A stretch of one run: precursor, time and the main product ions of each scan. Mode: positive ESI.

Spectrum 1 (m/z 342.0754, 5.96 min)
95.0453 5
105.0316 100
106.0350 7
149.0565 52
150.0604 6
150.9809 16
168.9909 6
176.9951 4
195.0056 7
212.9803 13
230.9898 4
238.9944 17
265.0036 6
283.0203 18

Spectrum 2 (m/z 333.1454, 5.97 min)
105.0314 31
149.0567 100
150.0601 12

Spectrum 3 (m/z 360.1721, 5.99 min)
105.0313 32
149.0567 100
150.0601 12

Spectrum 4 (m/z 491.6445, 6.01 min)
105.0315 47
149.0568 69
150.0604 8
178.9981 5
197.0092 7
215.0183 12
267.0489 8
285.0589 11
334.0896 100
335.0921 9
371.0723 13
389.0830 10
475.0957 30
476.1008 8

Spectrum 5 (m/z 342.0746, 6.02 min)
95.0829 9
105.0318 100
106.0343 9
141.0111 6
149.0570 61
150.9837 6
163.0734 15
197.0080 7
200.1967 7
212.9796 9
215.0210 12
283.0258 7
340.2462 12
340.3503 41

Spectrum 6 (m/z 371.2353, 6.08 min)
81.0681 16
83.0841 41
97.0993 71
107.0834 28
125.0939 100
127.1098 32
171.0996 35
189.1085 26
227.0551 18
227.1251 16
245.0652 23
263.0761 19
369.2577 20
371.2356 61

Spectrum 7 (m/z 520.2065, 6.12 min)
99.0424 3
105.0316 11
149.0569 100
150.0603 12
193.0824 8
337.1209 5

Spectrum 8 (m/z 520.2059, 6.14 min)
99.0417 3
105.0313 10
149.0568 100
150.0600 11
184.0695 5
193.0820 8
337.1229 4

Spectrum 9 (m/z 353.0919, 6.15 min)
95.0839 4
107.0840 7
109.0984 6
128.1395 9
131.0830 5
133.0987 5
149.0576 5
233.0737 100
234.0771 5
296.2561 6
319.2196 5
335.2996 10
337.1988 6
351.2049 16

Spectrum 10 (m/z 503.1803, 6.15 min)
105.0312 12
149.0568 100
150.0604 10
193.0814 4
373.2179 3
501.3241 10

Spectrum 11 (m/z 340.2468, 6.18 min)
95.0836 22
105.0318 24
107.0847 15
121.0245 13
123.0415 19
147.0757 18
163.0703 43
209.0516 20
215.0209 24
238.1954 17
244.2030 23
338.1003 100
338.2377 34
340.2482 86

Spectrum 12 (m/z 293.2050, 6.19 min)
81.0686 10
95.0477 43
95.0838 8
105.0669 8
107.0842 8
109.0986 9
145.0980 8
149.0930 8
151.1085 100
163.1103 11
165.1229 9
223.1275 10
278.2055 18
293.2061 47

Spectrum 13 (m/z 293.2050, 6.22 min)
81.0330 8
93.0676 6
95.0483 17
95.0840 7
105.0679 6
135.1153 7
151.1085 100
152.1116 8
161.0931 6
165.1216 8
278.2064 11
291.1887 10
291.2709 6
293.2053 16

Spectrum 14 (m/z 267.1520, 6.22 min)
107.0831 5
141.0858 6
147.1143 6
249.1414 22
265.1376 7
265.2585 12
267.1508 100

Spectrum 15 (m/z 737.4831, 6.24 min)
227.1240 2
243.1325 2
337.0977 2
337.2340 1
391.2366 2
421.2472 2
674.2824 1
734.3003 5
734.3945 3
734.4594 2
735.3198 2
735.4251 8
735.4553 8
737.4861 100

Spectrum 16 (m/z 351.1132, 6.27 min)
93.0682 5
105.0331 4
105.0699 4
119.0813 5
121.0990 4
123.0784 7
135.0758 4
137.0925 4
151.1115 5
165.0878 6
329.1942 4
333.2900 4
349.1920 9
351.1141 100

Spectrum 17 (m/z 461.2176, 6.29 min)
95.0846 8
109.0994 9
135.0775 10
147.1134 8
149.0557 11
149.0916 7
233.1123 9
261.1021 7
345.1945 7
405.1548 9
458.3090 8
459.2621 22
459.3185 100
461.2218 18

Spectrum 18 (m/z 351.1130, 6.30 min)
81.0675 3
94.0633 3
95.0836 3
123.0769 2
149.0580 3
151.1087 2
159.1154 3
163.0754 3
233.0704 3
311.1831 5
349.1911 4
349.2288 5
349.3097 3
351.1141 100

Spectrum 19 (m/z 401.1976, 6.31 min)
105.0324 7
109.1001 2
133.0986 2
145.0972 3
149.0571 8
161.1283 2
205.0805 2
271.0633 6
289.0759 9
345.1375 38
346.1411 6
399.2407 3
399.2928 3
401.1991 100

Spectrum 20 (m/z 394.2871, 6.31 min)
133.0988 3
153.0876 4
154.1206 7
166.1195 50
167.1212 6
222.1796 8
223.1888 20
224.1959 100
225.2005 14
245.0644 3
329.1927 4
392.2383 11

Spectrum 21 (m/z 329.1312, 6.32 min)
81.0699 4
105.0313 29
119.0471 50
149.0566 100
150.0603 8
163.0719 61
164.0766 4

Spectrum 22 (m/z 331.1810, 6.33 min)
105.0312 30
119.0465 24
149.0567 100
150.0603 9
163.0726 35
331.1808 16

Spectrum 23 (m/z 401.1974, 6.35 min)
93.0680 14
105.0303 48
127.1101 14
135.1143 19
149.0577 27
163.0733 14
221.0752 14
245.0621 21
296.2888 100
297.2938 21
345.1346 17
399.2453 26
399.2978 38
401.1970 64

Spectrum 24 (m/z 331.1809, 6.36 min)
105.0307 27
109.0982 3
119.0457 4
149.0568 100
150.0582 12
163.0700 4
331.1804 35

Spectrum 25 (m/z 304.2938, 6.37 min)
91.0524 85
92.0567 13
95.0840 5
105.0313 9
121.0980 5
149.0563 9
187.1135 4
188.1116 4
212.2331 100
213.2356 14
260.2021 4
262.2126 5
288.1887 5
304.2930 82

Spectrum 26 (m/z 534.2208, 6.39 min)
105.0313 9
113.0567 3
149.0565 100
150.0597 11
193.0818 9
351.1358 3

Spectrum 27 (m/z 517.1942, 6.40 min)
105.0311 11
149.0567 100
150.0598 12
193.0822 5

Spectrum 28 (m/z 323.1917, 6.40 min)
109.0027 11
136.9970 100
155.0075 14
211.0687 4

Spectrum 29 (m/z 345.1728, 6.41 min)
95.0496 2
95.0850 2
105.0316 14
107.0810 2
123.1127 2
147.1129 2
149.0560 2
151.0760 2
163.0718 7
215.0400 7
233.0502 14
289.1110 41
290.1133 3
345.1731 100

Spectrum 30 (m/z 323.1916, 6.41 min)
109.0021 14
136.9969 100
155.0073 12
211.0678 4

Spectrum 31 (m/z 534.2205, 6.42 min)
105.0309 8
113.0570 5
149.0568 100
150.0602 11
193.0820 13
351.1345 4
531.3531 17
532.3516 8

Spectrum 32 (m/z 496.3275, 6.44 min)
86.0942 5
104.1043 24
124.9960 9
184.0695 100
185.0723 6
258.1025 4
313.2656 7
478.3201 4
493.3014 4
494.3076 3
496.3275 20

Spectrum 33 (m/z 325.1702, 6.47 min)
95.0845 4
98.9819 30
107.0852 3
110.9821 26
136.9970 9
138.9755 59
149.0576 3
156.9864 100
167.0796 4
213.0477 5
223.0693 6
323.1435 4

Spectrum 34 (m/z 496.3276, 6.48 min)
104.1050 17
109.1003 6
184.0688 100
185.0718 9
261.1050 6
443.3072 7
478.3213 7
479.3182 6
493.2217 7
493.2967 18
493.3848 15
494.3043 13
494.3882 11
496.3279 27

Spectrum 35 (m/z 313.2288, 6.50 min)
93.0688 5
105.0311 40
106.0355 3
135.1149 4
149.0566 100
150.0599 6
313.2290 19

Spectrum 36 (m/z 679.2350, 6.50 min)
335.2117 5
337.0971 100
337.2269 4
338.0999 19
339.1020 3
365.1275 62
366.1310 15

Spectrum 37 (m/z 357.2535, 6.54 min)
105.0314 89
106.0348 3
163.0718 100
164.0759 4
357.2529 29

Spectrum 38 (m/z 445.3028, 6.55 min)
93.0691 3
95.0828 2
105.0320 2
121.0994 3
135.1143 2
147.1134 2
161.1281 1
173.1256 2
419.1707 3
437.1745 2
442.2504 2
443.1915 1
443.2851 13
445.3019 100

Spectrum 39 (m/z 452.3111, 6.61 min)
89.0576 15
101.0932 7
107.0686 6
111.0416 13
145.1192 23
155.0670 100
156.0698 10
157.0826 22
163.1288 29
173.0770 16
217.1015 14
255.1544 10
317.1893 19
449.2408 7

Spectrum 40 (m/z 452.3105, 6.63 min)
89.0574 27
107.0663 9
111.0415 15
145.1187 18
155.0667 100
156.0702 8
157.0823 24
163.1294 32
173.0763 16
217.1008 10
255.1530 10
317.1872 15
331.1425 12
449.2715 9

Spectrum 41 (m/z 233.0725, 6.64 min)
77.0373 4
95.0477 8
105.0308 75
160.9867 33
161.9899 4
178.9971 51
180.0000 7
197.0082 79
198.0097 7
201.0044 5
215.0178 100
216.0206 11

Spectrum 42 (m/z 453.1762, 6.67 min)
95.0817 1
105.0303 4
109.0977 1
133.0935 1
151.1093 1
163.0723 2
215.0145 1
273.1038 1
331.1433 32
332.1455 8
450.2736 3
451.2498 1
451.2935 2
453.1766 100

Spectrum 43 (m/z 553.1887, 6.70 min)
105.0311 2
106.0471 4
149.0552 2
163.0719 2
233.0738 1
333.0854 17
334.0913 2
388.2958 1
431.1568 14
432.1596 3
433.1670 1
550.3237 1
551.3060 1
553.1894 100

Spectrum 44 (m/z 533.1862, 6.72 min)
105.0307 76
106.0343 7
149.0562 30
163.0711 100
164.0744 11
215.0174 12
301.1025 21
362.1183 58
381.0904 10
399.1002 35
503.1239 59
504.1268 21
521.1330 18
531.3440 11

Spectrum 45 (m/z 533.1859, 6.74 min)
105.0306 81
149.0559 17
163.0711 100
164.0751 11
215.0176 11
301.1016 33
319.0403 10
362.1186 72
381.0904 11
399.1003 50
400.1031 12
503.1244 82
504.1267 26
521.1340 27

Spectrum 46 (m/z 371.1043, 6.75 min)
91.0499 3
95.0496 6
105.0309 100
106.0343 7
153.9892 4
163.0712 38
164.0736 6
194.0187 3
293.0289 5
369.2527 4

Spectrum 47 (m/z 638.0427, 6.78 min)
89.0576 54
121.0610 28
133.0819 100
144.0734 47
166.0864 36
177.1068 57
247.1978 60
291.2243 33
337.1956 72
355.2068 32
407.1922 44
451.2160 47
495.2411 32
635.4148 31

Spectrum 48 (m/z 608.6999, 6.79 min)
89.0586 63
121.0631 33
133.0842 100
144.0756 46
166.0888 35
177.1102 68
188.1009 25
247.2023 57
291.2280 33
407.1974 48
451.2248 62
495.2482 37
605.4140 66
606.4175 40

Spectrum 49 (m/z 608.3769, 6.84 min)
89.0605 7
121.0666 4
133.0872 14
144.0787 7
166.0927 4
177.1137 9
247.2075 9
291.2342 4
407.2067 6
451.2316 7
495.2595 5
605.4271 100
606.4313 36

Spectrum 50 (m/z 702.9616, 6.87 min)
89.0622 54
121.0682 26
133.0895 100
144.0810 28
147.0846 16
165.0956 19
166.0952 22
177.1170 50
221.1444 15
247.2125 72
291.2401 55
407.2149 26
451.2422 27
495.2691 18

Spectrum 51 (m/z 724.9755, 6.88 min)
89.0623 52
121.0680 21
133.0896 100
144.0811 30
147.0845 17
165.0955 19
166.0951 26
177.1172 57
221.1448 17
247.2122 65
291.2399 57
407.2147 23
451.2413 30
495.2683 19

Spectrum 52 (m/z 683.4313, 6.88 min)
89.0625 5
121.0678 3
133.0896 10
144.0814 4
166.0952 4
177.1174 5
247.2124 7
291.2398 5
407.2145 4
451.2417 4
495.2680 3
680.4173 4
680.9226 3
683.4270 100

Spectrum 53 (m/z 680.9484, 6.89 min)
89.0624 48
121.0679 29
133.0897 100
144.0815 35
147.0843 16
165.0952 19
166.0952 25
177.1172 56
221.1453 16
247.2125 68
291.2399 52
407.2142 25
451.2419 30
495.2692 20

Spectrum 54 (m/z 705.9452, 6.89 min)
89.0621 6
121.0678 3
133.0897 11
144.0811 6
166.0956 4
177.1172 7
247.2126 8
291.2397 6
407.2137 4
451.2422 5
495.2690 3
702.4308 3
702.9388 4
705.9424 100

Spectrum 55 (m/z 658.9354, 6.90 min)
89.0626 58
121.0684 35
133.0899 100
144.0819 29
147.0847 19
165.0960 18
166.0955 24
177.1174 53
221.1455 16
247.2130 80
291.2402 51
407.2149 31
451.2423 32
495.2697 22

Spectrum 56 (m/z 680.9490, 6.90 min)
89.0625 52
121.0684 28
133.0899 100
144.0819 33
147.0847 22
165.0962 22
166.0955 27
177.1176 58
221.1453 18
247.2131 75
291.2404 54
407.2152 29
451.2419 31
495.2710 24

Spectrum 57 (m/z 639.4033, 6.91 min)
89.0625 5
121.0681 3
133.0897 8
144.0812 4
166.0954 3
177.1177 4
247.2131 6
291.2405 4
407.2145 3
451.2436 4
495.2694 3
636.3913 6
636.8944 3
639.4004 100

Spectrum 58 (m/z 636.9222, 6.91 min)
89.0625 52
121.0683 33
133.0898 100
144.0812 31
147.0850 18
165.0960 22
166.0951 24
177.1175 56
247.2129 81
291.2404 47
407.2146 32
451.2433 31
495.2693 24
633.4371 18

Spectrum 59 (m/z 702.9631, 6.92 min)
89.0624 47
121.0679 23
133.0894 100
144.0815 33
147.0847 18
165.0958 19
166.0954 19
177.1174 54
221.1455 17
247.2131 61
291.2400 52
407.2144 22
451.2410 26
495.2688 16

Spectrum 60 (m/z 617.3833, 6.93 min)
89.0620 5
121.0675 3
133.0886 7
144.0806 3
166.0940 2
177.1166 4
247.2115 6
291.2378 3
407.2120 3
451.2387 3
540.0172 3
614.3730 6
614.8754 4
617.3828 100

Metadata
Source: Homo sapiens
Acquired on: impact
Method: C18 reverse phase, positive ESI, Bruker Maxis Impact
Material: feces
Clinical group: healthy
Extract: methanol-water (1:1)
Title: SEED Grants - - Fecal
